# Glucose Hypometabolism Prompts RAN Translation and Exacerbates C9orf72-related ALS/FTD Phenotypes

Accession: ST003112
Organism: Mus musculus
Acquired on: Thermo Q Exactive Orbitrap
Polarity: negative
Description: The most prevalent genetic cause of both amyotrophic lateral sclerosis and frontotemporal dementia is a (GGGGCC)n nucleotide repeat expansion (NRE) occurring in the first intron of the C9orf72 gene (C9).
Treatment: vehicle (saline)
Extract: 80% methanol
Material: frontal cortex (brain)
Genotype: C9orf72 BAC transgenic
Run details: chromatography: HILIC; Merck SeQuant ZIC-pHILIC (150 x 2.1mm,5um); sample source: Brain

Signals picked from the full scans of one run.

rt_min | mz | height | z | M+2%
13.68 | 160.025 | 1.5e5 | - | -
13.68 | 341.025 | 6.2e4 | - | -
13.68 | 119.031 | 3.7e4 | - | -
13.68 | 467.044 | 2.6e4 | - | -
13.70 | 199.969 | 6.5e4 | - | -
13.70 | 387.970 | 5.7e4 | - | -
13.70 | 390.954 | 3.4e4 | - | -
13.72 | 261.073 | 2.5e5 | 1 | -
13.72 | 388.966 | 2.3e5 | 1 | -
13.72 | 243.062 | 7.1e4 | - | -
13.72 | 175.036 | 3.6e4 | - | -
13.72 | 465.947 | 2.4e4 | - | -
13.74 | 310.988 | 1.4e5 | - | -
13.74 | 481.050 | 8.8e4 | - | -
13.74 | 466.943 | 7.3e4 | - | -
13.74 | 288.084 | 2.5e4 | - | -
13.76 | 176.020 | 3.6e4 | - | -
13.76 | 309.992 | 3.5e4 | - | -
13.76 | 753.086 | 2.3e4 | - | -
13.76 | 316.044 | 2.3e4 | - | -
13.78 | 633.127 | 2.0e5 | 1 | 9
13.78 | 272.000 | 1.8e5 | - | -
13.78 | 709.122 | 1.0e5 | 1 | -
13.78 | 744.084 | 2.3e4 | - | -
13.81 | 136.033 | 2.0e5 | - | -
13.81 | 304.079 | 1.4e5 | - | -
13.81 | 338.067 | 8.6e4 | - | -
13.81 | 306.068 | 7.0e4 | 2 | -
13.81 | 655.109 | 5.4e4 | - | -
13.81 | 731.104 | 5.3e4 | - | -
13.81 | 371.538 | 4.8e4 | - | -
13.81 | 649.100 | 2.2e4 | - | -
13.85 | 75.009 | 2.6e5 | - | -
13.85 | 127.004 | 6.2e4 | - | -
13.85 | 125.900 | 4.5e4 | - | -
13.85 | 119.031 | 4.2e4 | - | -
13.87 | 262.963 | 8.2e4 | - | -
13.87 | 326.074 | 3.7e4 | - | -
13.89 | 190.036 | 2.4e5 | - | -
13.89 | 229.047 | 1.5e5 | - | -
13.89 | 653.155 | 8.4e4 | 1 | -
13.89 | 280.013 | 5.3e4 | - | -
13.89 | 172.025 | 2.2e4 | - | -
13.91 | 234.914 | 2.3e5 | - | -
13.91 | 330.902 | 2.0e5 | 1 | -
13.91 | 282.029 | 6.2e4 | - | -
13.91 | 507.140 | 5.6e4 | - | -
13.91 | 340.940 | 3.7e4 | - | -
13.91 | 356.898 | 2.8e4 | - | -
13.91 | 313.891 | 2.6e4 | - | -
13.91 | 147.049 | 2.6e4 | - | -
13.91 | 235.913 | 2.4e4 | - | -
13.94 | 312.891 | 1.7e5 | - | -
13.94 | 317.099 | 9.3e4 | - | -
13.94 | 348.912 | 8.8e4 | 1 | -
13.94 | 202.943 | 4.6e4 | - | -
13.94 | 270.935 | 4.3e4 | - | -
13.94 | 298.932 | 2.6e4 | - | -
13.96 | 307.080 | 7.2e4 | - | -
13.96 | 253.924 | 5.5e4 | - | -
13.96 | 139.007 | 4.0e4 | - | -
13.96 | 408.879 | 3.9e4 | - | -
13.96 | 254.921 | 3.4e4 | - | -
13.96 | 200.943 | 3.3e4 | - | -
13.96 | 338.887 | 2.4e4 | - | -
13.96 | 158.910 | 2.3e4 | - | -
13.98 | 259.013 | 2.1e5 | - | -
13.98 | 152.002 | 1.4e5 | - | -
13.98 | 310.930 | 7.0e4 | - | -
13.98 | 254.991 | 6.2e4 | 1 | -
13.98 | 175.946 | 2.8e4 | - | -
13.98 | 369.957 | 2.2e4 | - | -
14.00 | 124.007 | 2.7e5 | - | -
14.00 | 232.952 | 9.9e4 | - | -
14.00 | 125.900 | 4.3e4 | - | -
14.00 | 254.034 | 3.9e4 | - | -
14.00 | 189.040 | 3.8e4 | - | -
14.00 | 208.935 | 3.3e4 | - | -
14.00 | 447.935 | 2.6e4 | - | -
14.00 | 232.925 | 2.4e4 | - | -
14.00 | 119.031 | 2.4e4 | - | -
14.02 | 260.976 | 4.6e4 | - | -
14.02 | 229.954 | 4.3e4 | - | -
14.02 | 206.031 | 3.9e4 | - | -
14.02 | 302.011 | 3.7e4 | - | -
14.02 | 288.960 | 3.1e4 | - | -
14.02 | 226.942 | 2.9e4 | - | -
14.02 | 332.021 | 2.5e4 | - | -
14.02 | 219.051 | 2.5e4 | - | -
14.05 | 218.013 | 1.1e5 | - | -
14.05 | 366.937 | 4.3e4 | - | -
14.05 | 89.002 | 2.4e4 | - | -
14.05 | 340.924 | 2.3e4 | - | -
14.05 | 260.910 | 2.2e4 | - | -
14.07 | 118.999 | 2.6e5 | - | -
14.07 | 131.083 | 1.6e5 | - | -
14.07 | 240.018 | 4.9e4 | - | -
14.07 | 300.950 | 4.3e4 | - | -
14.07 | 188.020 | 3.4e4 | - | -
14.07 | 120.012 | 2.6e4 | - | -
14.09 | 149.009 | 4.6e4 | - | -
14.09 | 222.972 | 3.5e4 | - | -
14.09 | 589.079 | 2.5e4 | - | -
14.11 | 459.066 | 1.5e5 | 1 | -
14.11 | 426.023 | 5.8e4 | - | -
14.11 | 235.046 | 2.7e4 | - | -
14.13 | 489.076 | 1.1e5 | 1 | -
14.13 | 500.083 | 7.8e4 | 1 | -
14.13 | 171.139 | 5.9e4 | - | -
14.13 | 128.038 | 4.3e4 | - | -
14.13 | 304.188 | 3.0e4 | - | -
14.15 | 588.075 | 1.4e5 | - | -
14.17 | 181.014 | 1.1e5 | - | -
14.17 | 127.004 | 7.2e4 | - | -
14.17 | 443.098 | 4.7e4 | - | -
14.17 | 149.945 | 2.7e4 | - | -
14.17 | 120.994 | 2.6e4 | - | -
14.19 | 125.900 | 6.5e4 | - | -
14.19 | 303.107 | 5.9e4 | - | -
14.19 | 403.009 | 5.9e4 | - | -
14.19 | 511.105 | 4.8e4 | - | -
14.19 | 87.020 | 4.6e4 | - | -
14.19 | 475.087 | 3.5e4 | - | -
14.19 | 407.069 | 2.6e4 | - | -
14.19 | 429.051 | 2.4e4 | - | -
14.19 | 178.051 | 2.3e4 | - | -
14.19 | 179.020 | 2.2e4 | - | -
14.22 | 122.025 | 2.1e5 | 1 | -
14.22 | 110.025 | 1.7e5 | - | -
14.22 | 381.061 | 5.8e4 | - | -
14.22 | 445.025 | 5.3e4 | - | -
14.22 | 119.031 | 3.6e4 | - | -
14.22 | 226.036 | 3.4e4 | - | -
14.22 | 386.596 | 3.3e4 | - | -
14.22 | 651.138 | 2.9e4 | - | -
14.22 | 119.001 | 2.3e4 | - | -
14.22 | 467.006 | 2.2e4 | - | -
14.24 | 209.030 | 1.3e5 | - | -
14.24 | 629.156 | 1.1e5 | 1 | -
14.24 | 75.773 | 6.4e4 | - | -
14.24 | 495.110 | 5.4e4 | - | -
14.24 | 282.994 | 4.7e4 | - | -
14.24 | 347.047 | 3.9e4 | - | -
14.24 | 479.037 | 3.6e4 | - | -
14.24 | 184.061 | 3.3e4 | - | -
14.24 | 341.040 | 3.2e4 | - | -
14.24 | 257.176 | 2.9e4 | - | -
14.24 | 485.035 | 2.9e4 | - | -
14.24 | 389.985 | 2.3e4 | - | -
14.24 | 163.004 | 2.2e4 | - | -
14.26 | 313.004 | 1.9e5 | - | -
14.26 | 332.031 | 1.3e5 | 2 | -
14.26 | 125.024 | 9.9e4 | - | -
14.26 | 423.043 | 8.8e4 | - | -
14.26 | 182.046 | 3.2e4 | - | -
14.26 | 400.066 | 3.0e4 | - | -
14.26 | 113.061 | 2.8e4 | - | -
14.26 | 519.017 | 2.5e4 | - | -
14.26 | 705.151 | 2.5e4 | - | -
14.28 | 461.027 | 2.7e5 | 1 | -
14.28 | 443.017 | 2.6e5 | 1 | -
14.28 | 303.069 | 1.2e5 | - | -
14.28 | 665.069 | 1.1e5 | 1 | -
14.28 | 773.198 | 9.2e4 | 1 | -
14.28 | 390.981 | 7.9e4 | - | -
14.28 | 94.030 | 6.4e4 | - | -
14.28 | 312.008 | 5.0e4 | - | -
14.28 | 415.076 | 4.2e4 | - | -
14.28 | 727.133 | 3.2e4 | - | -
14.28 | 534.045 | 3.0e4 | - | -
14.28 | 679.077 | 2.9e4 | - | -
14.28 | 539.004 | 2.8e4 | - | -
14.28 | 129.031 | 2.6e4 | - | -
14.28 | 271.105 | 2.5e4 | - | -
14.28 | 294.029 | 2.2e4 | - | -
14.30 | 657.095 | 9.5e4 | 1 | -
14.30 | 386.095 | 9.2e4 | - | -
14.30 | 165.040 | 5.3e4 | - | -
14.30 | 302.941 | 5.0e4 | - | -
14.30 | 303.219 | 4.6e4 | - | -
14.30 | 170.082 | 2.3e4 | - | -
14.32 | 175.999 | 2.9e5 | - | -
14.32 | 450.982 | 3.8e4 | - | -
14.32 | 412.551 | 2.9e4 | - | -
14.34 | 374.986 | 1.3e5 | - | -
14.34 | 147.947 | 4.5e4 | - | -
14.34 | 329.028 | 4.4e4 | - | -
14.34 | 472.964 | 3.2e4 | - | -
14.36 | 159.114 | 1.3e5 | - | -
14.36 | 195.906 | 2.6e4 | - | -
14.36 | 430.982 | 2.5e4 | - | -
14.36 | 215.994 | 2.5e4 | - | -
14.36 | 214.996 | 2.2e4 | - | -
14.38 | 128.040 | 2.6e4 | - | -
14.38 | 175.061 | 2.3e4 | - | -
14.40 | 194.906 | 1.7e5 | - | -
14.40 | 593.159 | 6.8e4 | 1 | -
14.40 | 393.079 | 3.5e4 | - | -
14.43 | 234.914 | 6.8e4 | - | -
14.43 | 330.902 | 5.9e4 | - | -
14.43 | 387.045 | 3.4e4 | - | -
14.45 | 271.057 | 2.6e5 | 1 | -
14.45 | 229.047 | 1.7e5 | - | -
14.45 | 252.924 | 1.5e5 | - | -
14.45 | 312.891 | 4.7e4 | - | -
14.45 | 260.078 | 2.8e4 | - | -
14.45 | 208.935 | 2.3e4 | - | -
14.47 | 262.953 | 2.9e5 | - | -
14.47 | 340.932 | 9.1e4 | - | -
14.47 | 272.883 | 8.1e4 | - | -
14.47 | 139.040 | 2.8e4 | - | -
14.47 | 281.015 | 2.5e4 | - | -
14.49 | 351.057 | 9.2e4 | - | -
14.49 | 365.931 | 6.7e4 | - | -
14.49 | 444.904 | 6.1e4 | - | -
14.49 | 198.954 | 3.7e4 | - | -
14.49 | 263.952 | 2.4e4 | - | -
14.51 | 471.066 | 2.4e5 | 1 | -
14.51 | 287.953 | 1.9e5 | - | -
14.51 | 209.976 | 1.6e5 | - | -
14.51 | 132.995 | 1.3e5 | - | -
14.51 | 289.949 | 8.5e4 | - | -
14.51 | 463.999 | 5.0e4 | - | -
14.51 | 228.921 | 3.5e4 | - | -
14.51 | 211.972 | 3.4e4 | - | -
14.51 | 131.999 | 3.3e4 | - | -
14.53 | 366.927 | 2.9e5 | 1 | 8
14.53 | 270.939 | 1.3e5 | - | -
14.53 | 306.006 | 1.2e5 | - | -
14.53 | 290.947 | 5.6e4 | - | -
14.53 | 186.965 | 5.0e4 | - | -
14.53 | 254.991 | 4.8e4 | - | -
14.53 | 457.050 | 4.1e4 | - | -
14.53 | 269.943 | 3.9e4 | - | -
14.53 | 138.988 | 3.4e4 | - | -
14.53 | 264.950 | 2.2e4 | - | -
14.56 | 322.930 | 9.9e4 | - | -
14.56 | 348.916 | 6.2e4 | - | -
14.56 | 366.026 | 3.0e4 | - | -
14.56 | 345.024 | 2.7e4 | - | -
14.58 | 387.035 | 2.1e5 | 1 | -
14.58 | 244.952 | 1.6e5 | - | -
14.58 | 535.084 | 1.2e5 | 2 | -
14.58 | 119.030 | 3.4e4 | - | -
14.58 | 226.942 | 3.2e4 | - | -
14.58 | 128.030 | 2.5e4 | - | -
14.58 | 334.958 | 2.2e4 | - | -
14.60 | 125.900 | 4.6e4 | - | -
14.60 | 96.956 | 3.4e4 | - | -
14.60 | 138.031 | 2.7e4 | - | -
14.60 | 626.052 | 2.2e4 | - | -
14.62 | 604.070 | 2.9e5 | 1 | 6
14.62 | 176.926 | 8.0e4 | - | -
14.62 | 158.009 | 6.8e4 | - | -
14.62 | 539.984 | 2.7e4 | - | -
14.62 | 386.987 | 2.6e4 | - | -
14.64 | 288.987 | 8.7e4 | - | -
14.64 | 275.018 | 7.3e4 | - | -
14.64 | 175.937 | 6.8e4 | 1 | -
14.64 | 127.004 | 6.5e4 | - | -
14.64 | 196.932 | 6.3e4 | - | -
14.64 | 216.919 | 5.1e4 | - | -
14.64 | 286.972 | 4.3e4 | - | -
14.64 | 272.008 | 3.3e4 | - | -
14.64 | 374.899 | 2.8e4 | - | -
14.64 | 304.982 | 2.4e4 | - | -
14.64 | 299.864 | 2.2e4 | - | -
14.66 | 196.923 | 3.2e5 | - | -
14.66 | 216.909 | 1.7e5 | - | -
14.66 | 254.912 | 1.1e5 | - | -
14.66 | 253.914 | 1.1e5 | 1 | -
14.66 | 272.914 | 8.7e4 | - | -
14.66 | 254.904 | 6.7e4 | - | -
14.66 | 176.933 | 6.4e4 | - | -
14.66 | 167.504 | 6.3e4 | - | -
14.66 | 195.927 | 6.3e4 | - | -
14.66 | 218.944 | 5.9e4 | - | -
14.66 | 178.963 | 5.2e4 | - | -
14.66 | 408.869 | 3.6e4 | - | -
14.66 | 118.942 | 2.8e4 | - | -
14.66 | 176.917 | 2.4e4 | - | -
14.66 | 433.983 | 2.2e4 | - | -
14.69 | 330.892 | 2.5e5 | 1 | 15
14.69 | 272.922 | 2.4e5 | - | -
14.69 | 97.959 | 5.4e4 | - | -
14.69 | 96.963 | 3.7e4 | - | -
14.69 | 272.992 | 3.3e4 | - | -
14.71 | 271.925 | 2.4e5 | 1 | 8
14.71 | 187.025 | 1.3e5 | - | -
14.71 | 200.945 | 3.9e4 | - | -
14.71 | 223.987 | 3.3e4 | - | -
14.71 | 204.999 | 3.0e4 | - | -
14.71 | 452.877 | 2.4e4 | - | -
14.71 | 312.882 | 2.4e4 | - | -
14.73 | 426.880 | 9.3e4 | 1 | 32
14.73 | 357.998 | 4.2e4 | - | -
14.73 | 96.963 | 3.5e4 | - | -
14.75 | 344.029 | 1.1e5 | - | -
14.75 | 404.043 | 6.0e4 | - | -
14.75 | 298.024 | 3.7e4 | - | -
14.77 | 354.061 | 2.2e5 | 1 | -
14.77 | 204.939 | 2.4e4 | - | -
14.82 | 202.943 | 5.2e4 | - | -
14.84 | 246.062 | 2.2e5 | 1 | -
14.84 | 127.004 | 6.6e4 | - | -
14.84 | 228.052 | 5.5e4 | - | -
14.84 | 189.040 | 4.0e4 | - | -
14.84 | 340.931 | 3.0e4 | - | -
14.84 | 356.898 | 2.2e4 | - | -
14.86 | 174.947 | 3.3e5 | - | -
14.86 | 293.045 | 2.6e5 | 1 | 4
14.86 | 336.899 | 5.7e4 | 1 | -
14.86 | 229.954 | 4.4e4 | - | -
14.86 | 253.924 | 3.1e4 | - | -
14.86 | 154.062 | 2.4e4 | - | -
14.89 | 252.924 | 2.9e5 | - | -
14.89 | 330.902 | 1.3e5 | 1 | -
14.89 | 79.957 | 3.1e4 | - | -
14.89 | 687.107 | 2.7e4 | - | -
14.91 | 234.914 | 1.2e5 | - | -
14.91 | 312.891 | 9.1e4 | - | -
14.91 | 390.913 | 8.9e4 | 1 | -
14.91 | 139.970 | 7.4e4 | - | -
14.91 | 348.912 | 4.6e4 | - | -
14.91 | 408.879 | 2.8e4 | - | -
14.91 | 740.187 | 2.8e4 | - | -
14.91 | 270.935 | 2.5e4 | - | -
14.91 | 468.891 | 2.3e4 | - | -
14.93 | 99.006 | 3.1e5 | - | -
14.93 | 276.931 | 3.9e4 | - | -
14.93 | 308.072 | 3.0e4 | - | -
14.93 | 312.936 | 2.7e4 | - | -
14.95 | 94.981 | 3.3e5 | - | -
14.95 | 328.044 | 9.7e4 | - | -
14.95 | 119.031 | 3.6e4 | - | -
14.95 | 369.590 | 3.4e4 | - | -
14.95 | 363.035 | 3.0e4 | - | -
14.95 | 484.880 | 2.4e4 | - | -
14.97 | 202.072 | 3.1e4 | - | -
14.97 | 158.910 | 2.4e4 | - | -
14.99 | 200.986 | 4.3e4 | - | -
14.99 | 254.982 | 3.2e4 | - | -
14.99 | 203.056 | 2.9e4 | - | -
14.99 | 407.902 | 2.5e4 | - | -
14.99 | 176.936 | 2.5e4 | - | -
15.02 | 132.030 | 2.2e5 | - | -
15.02 | 208.935 | 1.3e5 | - | -
15.02 | 154.947 | 4.9e4 | - | -
15.02 | 219.051 | 4.5e4 | - | -
15.02 | 135.031 | 4.2e4 | - | -
15.02 | 310.902 | 3.2e4 | - | -
15.04 | 319.063 | 2.5e5 | 1 | 8
15.04 | 235.954 | 9.2e4 | - | -
15.04 | 404.131 | 7.2e4 | - | -
15.04 | 232.925 | 6.5e4 | - | -
15.04 | 210.932 | 4.8e4 | - | -
15.04 | 174.955 | 4.5e4 | - | -
15.04 | 173.045 | 2.6e4 | - | -
15.04 | 313.931 | 2.3e4 | - | -
15.06 | 358.055 | 2.0e5 | 1 | -
15.06 | 227.101 | 9.2e4 | - | -
15.06 | 525.019 | 5.9e4 | - | -
15.06 | 241.086 | 5.6e4 | - | -
15.06 | 265.057 | 3.5e4 | - | -
15.08 | 137.004 | 1.6e5 | - | -
15.08 | 125.900 | 5.2e4 | - | -
15.08 | 89.027 | 3.1e4 | - | -
15.08 | 313.186 | 2.8e4 | - | -
15.08 | 165.030 | 2.3e4 | - | -
15.08 | 119.069 | 2.3e4 | - | -
15.10 | 75.009 | 2.6e5 | - | -
15.10 | 137.036 | 1.1e5 | - | -
15.10 | 119.038 | 6.8e4 | - | -
15.10 | 128.038 | 4.8e4 | - | -
15.10 | 119.040 | 3.7e4 | - | -
15.10 | 258.921 | 3.7e4 | - | -
15.12 | 270.102 | 1.8e5 | - | -
15.15 | 115.040 | 2.3e5 | - | -
15.15 | 158.046 | 4.1e4 | - | -
15.15 | 190.999 | 3.6e4 | - | -
15.15 | 173.069 | 2.9e4 | - | -
15.15 | 304.061 | 2.8e4 | - | -
15.15 | 190.989 | 2.8e4 | - | -
15.15 | 408.891 | 2.4e4 | - | -
15.17 | 191.031 | 1.3e5 | - | -
15.17 | 147.020 | 5.0e4 | - | -
15.17 | 119.025 | 3.5e4 | - | -
15.17 | 150.020 | 3.1e4 | - | -
15.17 | 227.202 | 2.3e4 | - | -
15.19 | 85.029 | 3.1e5 | - | -
15.19 | 190.951 | 1.6e5 | - | -
15.19 | 295.994 | 5.0e4 | - | -
15.19 | 135.051 | 2.5e4 | - | -
15.21 | 105.019 | 1.4e5 | - | -
15.21 | 310.978 | 5.7e4 | - | -
15.21 | 217.016 | 3.5e4 | - | -
15.21 | 340.924 | 3.2e4 | - | -
15.23 | 127.004 | 7.2e4 | - | -
15.23 | 125.900 | 4.9e4 | - | -
15.23 | 154.051 | 4.2e4 | - | -
